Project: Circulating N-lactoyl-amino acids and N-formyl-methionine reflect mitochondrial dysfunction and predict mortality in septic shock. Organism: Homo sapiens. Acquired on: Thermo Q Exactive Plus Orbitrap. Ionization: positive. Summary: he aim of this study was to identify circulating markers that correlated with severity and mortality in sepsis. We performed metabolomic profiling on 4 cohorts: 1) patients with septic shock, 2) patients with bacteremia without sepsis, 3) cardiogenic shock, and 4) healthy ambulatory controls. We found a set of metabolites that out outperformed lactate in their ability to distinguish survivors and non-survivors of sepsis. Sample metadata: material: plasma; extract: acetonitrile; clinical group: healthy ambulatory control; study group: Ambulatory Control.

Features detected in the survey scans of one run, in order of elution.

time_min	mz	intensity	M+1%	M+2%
3.95	282.181	3.9e4	-	-
3.95	300.180	2.9e4	-	-
3.97	290.159	1.4e5	-	-
3.97	198.862	1.0e5	-	-
3.97	209.048	8.3e4	-	-
3.97	275.105	6.0e4	-	-
3.97	174.112	4.3e4	-	-
3.97	236.998	4.2e4	-	-
3.97	363.237	4.1e4	-	-
3.97	123.079	3.3e4	-	-
3.99	124.087	6.4e5	-	-
3.99	75.055	2.0e5	-	-
3.99	125.071	1.8e5	-	-
3.99	160.133	1.6e5	-	-
3.99	104.992	1.6e5	-	-
3.99	409.115	1.3e5	-	-
3.99	176.037	7.3e4	-	-
3.99	136.048	6.2e4	-	-
3.99	183.069	5.1e4	-	-
3.99	199.001	4.5e4	-	-
3.99	217.082	4.3e4	-	-
3.99	411.112	3.7e4	-	-
4.01	307.019	2.6e5	-	-
4.01	309.016	7.6e4	-	-
4.01	228.232	4.2e4	-	-
4.01	431.097	3.9e4	-	-
4.01	393.121	3.7e4	-	-
4.03	132.081	3.9e5	-	-
4.03	244.154	3.4e5	-	-
4.03	73.076	1.1e5	-	-
4.03	533.090	1.0e5	-	-
4.03	119.068	4.3e4	-	-
4.05	157.076	5.0e5	-	-
4.05	265.035	2.6e5	11	-
4.05	158.084	1.2e5	-	-
4.05	173.071	1.0e5	-	-
4.05	190.098	6.4e4	-	-
4.05	759.162	5.1e4	-	-
4.05	467.152	5.0e4	-	-
4.07	206.095	5.8e5	-	-
4.07	475.132	5.4e5	20	-
4.07	170.060	3.9e5	-	-
4.07	431.168	3.7e5	18	-
4.07	175.086	3.7e5	-	-
4.07	701.203	3.1e5	41	-
4.07	117.057	2.7e5	-	-
4.07	338.149	2.6e5	-	-
4.07	679.222	2.3e5	-	-
4.07	143.073	2.3e5	-	-
4.07	218.092	2.2e5	-	-
4.07	219.076	2.1e5	-	-
4.07	115.054	1.9e5	-	-
4.07	189.067	1.8e5	-	-
4.07	160.076	1.5e5	-	-
4.07	221.092	1.5e5	-	-
4.07	142.065	1.4e5	-	-
4.07	201.065	1.4e5	-	-
4.07	296.149	1.3e5	-	-
4.07	380.255	1.2e5	-	-
4.07	156.077	1.0e5	-	-
4.07	581.075	8.9e4	-	-
4.07	235.071	7.4e4	-	-
4.07	156.102	7.4e4	-	-
4.07	145.076	7.3e4	-	-
4.07	228.076	7.1e4	-	-
4.07	360.132	6.7e4	-	-
4.07	491.106	6.6e4	-	-
4.07	357.001	6.3e4	-	-
4.07	462.196	6.0e4	-	-
4.07	427.159	5.3e4	-	-
4.07	329.005	5.0e4	-	-
4.07	239.063	3.7e4	-	-
4.07	150.027	3.4e4	-	-
4.09	171.149	2.5e5	-	-
4.09	307.144	1.4e5	-	-
4.09	74.024	1.1e5	-	-
4.09	520.339	9.9e4	42	-
4.09	359.124	9.7e4	-	-
4.09	189.179	8.7e4	-	-
4.09	522.354	7.5e4	-	-
4.09	176.128	6.9e4	-	-
4.09	116.082	5.2e4	-	-
4.09	334.137	4.6e4	-	-
4.09	183.102	4.4e4	-	-
4.09	288.085	4.4e4	-	-
4.09	290.035	4.1e4	-	-
4.09	327.008	3.6e4	-	-
4.09	137.082	3.4e4	-	-
4.11	167.083	7.9e5	-	-
4.11	190.086	6.5e5	-	-
4.11	192.105	4.3e5	-	-
4.11	207.112	2.8e5	-	-
4.11	77.038	2.4e5	-	-
4.11	144.102	2.2e5	-	-
4.11	782.568	1.6e5	-	-
4.11	385.219	1.5e5	-	-
4.11	102.046	1.2e5	-	-
4.11	375.085	1.2e5	-	-
4.11	479.127	1.1e5	-	-
4.11	355.004	1.1e5	-	-
4.11	99.066	1.1e5	-	-
4.11	787.600	8.8e4	-	-
4.11	128.107	8.3e4	-	-
4.11	79.054	7.8e4	-	-
4.11	170.092	7.3e4	-	-
4.11	431.182	7.1e4	-	-
4.11	71.060	6.7e4	-	-
4.11	164.074	6.6e4	-	-
4.11	183.076	6.5e4	-	-
4.11	117.066	6.2e4	-	-
4.11	135.080	4.9e4	-	-
4.11	101.035	4.4e4	-	-
4.11	98.096	2.6e4	-	-
4.13	91.054	7.1e5	-	-
4.13	359.111	3.1e5	18	-
4.13	175.079	2.7e5	-	-
4.13	436.121	2.3e5	-	-
4.13	112.050	2.0e5	-	-
4.13	163.086	1.5e5	-	-
4.13	148.076	1.4e5	-	-
4.13	158.081	1.2e5	-	-
4.13	105.070	9.4e4	-	-
4.13	104.062	7.9e4	-	-
4.13	595.348	4.3e4	-	-
4.13	115.075	3.7e4	-	-
4.13	163.133	3.3e4	-	-
4.15	188.176	8.0e5	-	-
4.15	94.065	7.8e5	6	-
4.15	253.056	5.8e5	-	-
4.15	120.084	5.7e5	15	-
4.15	120.076	5.7e5	-	-
4.15	136.076	5.7e5	-	-
4.15	166.096	4.5e5	-	-
4.15	220.064	3.2e5	-	-
4.15	85.028	2.6e5	-	-
4.15	120.087	2.5e5	-	-
4.15	247.048	2.5e5	-	-
4.15	166.062	2.2e5	-	-
4.15	397.110	2.1e5	21	-
4.15	261.094	2.1e5	-	-
4.15	291.031	2.1e5	-	-
4.15	93.070	1.8e5	-	-
4.15	234.167	1.8e5	-	-
4.15	120.044	1.5e5	-	-
4.15	281.113	1.4e5	-	-
4.15	477.213	1.3e5	-	-
4.15	226.024	1.3e5	-	-
4.15	760.583	1.2e5	-	-
4.15	236.171	1.2e5	-	-
4.15	242.045	1.1e5	-	-
4.15	120.097	9.8e4	-	-
4.15	299.090	9.6e4	-	-
4.15	214.143	9.3e4	-	-
4.15	175.119	9.2e4	-	-
4.15	810.598	8.6e4	-	-
4.15	174.055	8.3e4	-	-
4.15	358.115	7.8e4	-	-
4.15	135.003	7.7e4	-	-
4.15	808.581	7.4e4	-	-
4.15	263.139	6.5e4	-	-
4.15	494.080	6.0e4	-	-
4.15	147.113	6.0e4	-	-
4.15	127.086	6.0e4	-	-
4.15	807.570	5.6e4	-	-
4.15	501.198	5.4e4	-	-
4.15	780.550	5.1e4	-	-
4.15	217.107	5.1e4	-	-
4.15	463.085	5.0e4	-	-
4.15	442.188	4.9e4	-	-
4.15	307.005	4.4e4	-	-
4.15	269.029	4.2e4	-	-
4.15	213.159	3.9e4	-	-
4.15	204.042	3.9e4	-	-
4.15	312.155	3.4e4	-	-
4.15	122.071	3.2e4	-	-
4.15	417.165	3.2e4	-	-
4.15	127.075	3.0e4	-	-
4.16	268.008	1.9e5	-	-
4.16	226.082	1.4e5	-	-
4.16	333.078	1.3e5	-	-
4.16	257.155	1.0e5	-	-
4.16	154.061	9.2e4	-	-
4.16	203.053	8.9e4	-	-
4.16	455.069	7.9e4	-	-
4.16	149.019	7.9e4	-	-
4.16	270.006	6.3e4	-	-
4.16	395.195	4.6e4	-	-
4.16	130.097	3.6e4	-	-
4.16	128.081	3.4e4	-	-
4.18	266.074	8.1e5	8	-
4.18	282.048	2.1e5	-	-
4.18	130.050	2.0e5	-	-
4.18	203.139	8.1e4	-	-
4.18	138.013	7.9e4	-	-
4.18	173.092	4.5e4	-	-
4.18	85.076	3.0e4	-	-
4.20	244.093	7.4e5	9	-
4.20	246.108	1.0e5	-	-
4.20	133.060	9.0e4	-	-
4.20	326.146	6.2e4	-	-
4.20	223.020	5.9e4	-	-
4.20	761.586	5.2e4	-	-
4.20	418.142	4.4e4	-	-
4.20	138.055	3.4e4	-	-
4.20	591.316	3.3e4	-	-
4.20	351.158	3.1e4	-	-
4.22	122.081	5.6e5	-	-
4.22	758.569	2.9e5	49	-
4.22	119.090	1.2e5	-	-
4.22	188.092	1.1e5	-	-
4.22	806.568	9.6e4	-	-
4.22	302.145	9.0e4	-	-
4.22	97.040	8.3e4	-	-
4.22	361.165	6.9e4	-	-
4.22	363.126	6.8e4	-	-
4.22	422.195	3.5e4	-	-
4.22	112.087	3.3e4	-	-
4.22	178.122	3.1e4	-	-
4.22	698.316	2.9e4	-	-
4.24	234.024	2.4e5	-	-
4.24	329.142	1.7e5	-	-
4.24	291.983	1.1e5	-	-
4.24	75.031	7.5e4	-	-
4.24	236.021	7.0e4	-	-
4.24	192.039	6.9e4	-	-
4.24	154.084	6.0e4	-	-
4.24	349.941	5.2e4	-	-
4.24	73.028	4.5e4	-	-
4.24	351.938	4.0e4	-	-
4.24	811.602	3.6e4	-	-
4.26	86.099	4.7e5	-	-
4.26	86.100	1.5e5	-	-
4.26	191.081	1.3e5	-	-
4.26	117.114	1.2e5	-	-
4.26	786.599	1.0e5	-	-
4.26	86.123	9.8e4	-	-
4.26	783.571	8.9e4	-	-
4.26	784.582	8.9e4	47	-
4.26	153.090	8.1e4	-	-
4.26	366.187	8.0e4	-	-
4.26	86.102	7.4e4	-	-
4.26	293.980	7.1e4	-	-
4.26	180.102	3.1e4	-	-
4.28	176.029	4.0e5	-	-
4.28	273.048	1.8e5	-	-
4.28	181.046	1.6e5	-	-
4.28	132.114	9.9e4	-	-
4.28	371.032	7.4e4	-	-
4.28	493.082	5.0e4	-	-
4.28	93.065	4.1e4	-	-
4.28	125.090	4.1e4	-	-
4.28	210.079	3.9e4	-	-
4.28	266.105	3.5e4	-	-
4.30	115.087	7.6e5	6	-
4.30	257.074	4.9e5	-	-
4.30	192.102	1.1e5	-	-
4.30	90.055	1.0e5	-	-
4.30	217.068	8.3e4	-	-
4.30	132.066	7.4e4	-	-
4.30	132.084	6.8e4	-	-
4.30	190.107	5.7e4	-	-
4.30	404.958	4.9e4	-	-
4.30	103.050	4.7e4	-	-
4.30	137.082	4.3e4	-	-
4.30	286.114	4.0e4	-	-
4.30	96.056	3.0e4	-	-
4.30	213.063	2.9e4	-	-
4.30	558.289	2.9e4	-	-
4.30	192.089	2.8e4	-	-
4.32	122.081	7.4e5	5	-
4.32	289.040	2.8e5	10	-
4.32	137.068	2.7e5	-	-
4.32	263.139	2.7e5	13	-
4.32	283.033	2.4e5	11	-
4.32	147.047	2.0e5	-	-
4.32	187.058	1.6e5	-	-
4.32	245.077	1.1e5	-	-
4.32	223.108	9.5e4	-	-
4.32	174.112	9.3e4	-	-
4.32	164.074	8.8e4	-	-
4.32	277.104	7.3e4	-	-
4.32	184.133	5.6e4	-	-
4.32	97.076	5.2e4	-	-
4.32	640.368	4.7e4	-	-
4.32	209.056	4.4e4	-	-
4.32	155.045	3.5e4	-	-
4.32	96.081	3.2e4	-	-
4.32	406.954	3.2e4	-	-
4.32	265.043	2.6e4	-	-
4.34	142.086	5.6e5	8	-
4.34	276.180	4.3e5	16	-
4.34	124.087	4.2e5	-	-
4.34	473.064	1.6e5	-	-
4.34	160.043	1.1e5	-	-
4.34	495.045	1.1e5	-	-
4.34	162.022	7.4e4	-	-
4.34	492.958	5.1e4	-	-
4.34	553.004	5.0e4	-	-
4.34	199.001	4.4e4	-	-
4.34	186.087	3.8e4	-	-
4.34	618.384	3.7e4	-	-
4.34	428.991	2.8e4	-	-
4.34	177.033	2.6e4	-	-
4.37	413.017	2.3e5	-	-
4.37	258.074	1.2e5	-	-
4.37	344.911	8.9e4	-	-
4.37	434.999	8.7e4	-	-
4.37	269.074	6.1e4	-	-
4.37	264.082	5.2e4	-	-
4.37	346.908	5.1e4	-	-
4.37	215.064	4.7e4	-	-
4.37	244.968	3.7e4	-	-
4.37	381.105	3.5e4	-	-
4.37	286.107	3.4e4	-	-
4.37	360.885	3.3e4	-	-
4.37	136.048	3.0e4	-	-
4.39	94.065	4.8e5	7	-
4.39	159.113	4.3e5	-	-
4.39	246.108	3.9e5	-	-
4.39	88.076	3.8e5	-	-
4.39	228.994	2.2e5	-	-
4.39	165.013	2.2e5	-	-
4.39	182.080	6.3e4	-	-
4.39	223.169	5.4e4	-	-
4.39	176.037	4.1e4	-	-
4.39	193.064	3.6e4	-	-
4.39	616.368	3.6e4	-	-
4.39	247.092	3.3e4	-	-
4.39	268.090	3.2e4	-	-
4.39	185.989	2.9e4	-	-
4.41	100.076	6.5e5	5	-
4.41	140.037	5.3e5	-	-
4.41	152.071	1.8e5	-	-
4.41	430.066	1.7e5	19	31
4.41	160.097	1.7e5	-	-
4.41	277.089	1.5e5	-	-
4.41	466.137	8.0e4	-	-
4.41	382.070	7.9e4	-	-
4.41	237.087	6.9e4	-	-
4.41	243.134	4.8e4	-	-
4.41	122.060	4.0e4	-	-
4.41	240.084	3.0e4	-	-
4.41	468.134	2.9e4	-	-
4.41	109.076	2.8e4	-	-
4.43	80.049	5.8e5	9	-
4.43	80.948	4.3e5	-	-
4.43	243.074	3.5e5	-	-
4.43	184.001	3.1e5	-	-
4.43	199.063	3.1e5	-	-
4.43	171.113	3.0e5	-	-
4.43	220.108	2.7e5	14	-
4.43	221.045	2.1e5	-	-
4.43	162.019	2.0e5	-	-
4.43	329.142	1.5e5	-	-
4.43	134.118	1.1e5	-	-
4.43	173.128	9.1e4	-	-
4.43	806.568	8.3e4	-	-
4.43	159.149	8.2e4	-	-
4.43	265.056	7.6e4	-	-
4.43	188.128	6.6e4	-	-
4.43	440.029	5.9e4	-	-
4.43	192.039	5.8e4	-	-
4.43	279.134	5.1e4	-	-
4.43	274.165	4.5e4	-	-
4.43	259.048	4.3e4	-	-
4.43	79.042	4.2e4	-	-
4.43	202.068	3.5e4	-	-
4.43	195.088	3.4e4	-	-
4.43	418.047	3.3e4	-	-
4.43	339.038	2.9e4	-	-
4.43	249.998	2.6e4	-	-
4.45	152.068	3.7e5	-	-
4.45	174.050	3.2e5	-	-
4.45	192.060	1.7e5	-	-
4.45	115.075	1.1e5	-	-
4.45	291.983	1.0e5	-	-
4.45	82.065	9.9e4	-	-
4.45	156.065	7.4e4	-	-
4.45	293.980	7.4e4	-	-
4.45	194.079	5.9e4	-	-
4.45	275.123	5.7e4	-	-
4.45	168.042	5.6e4	-	-
4.45	154.084	5.2e4	-	-
4.45	112.076	5.0e4	-	-
4.45	470.132	4.2e4	-	-
4.45	215.103	4.0e4	-	-
4.45	351.938	3.9e4	-	-
4.45	195.121	3.6e4	-	-
4.45	349.941	3.3e4	-	-
4.45	200.092	2.7e4	-	-
4.47	102.091	7.4e5	6	-
4.47	172.097	4.8e5	10	-
4.47	82.945	1.5e5	-	-
4.47	170.078	9.4e4	-	-
4.47	122.063	4.5e4	-	-
4.47	98.984	2.6e4	-	-
4.49	186.112	3.3e5	-	-
4.49	206.040	2.5e5	-	-
4.49	192.123	2.4e5	-	-
4.49	138.055	1.4e5	-	-
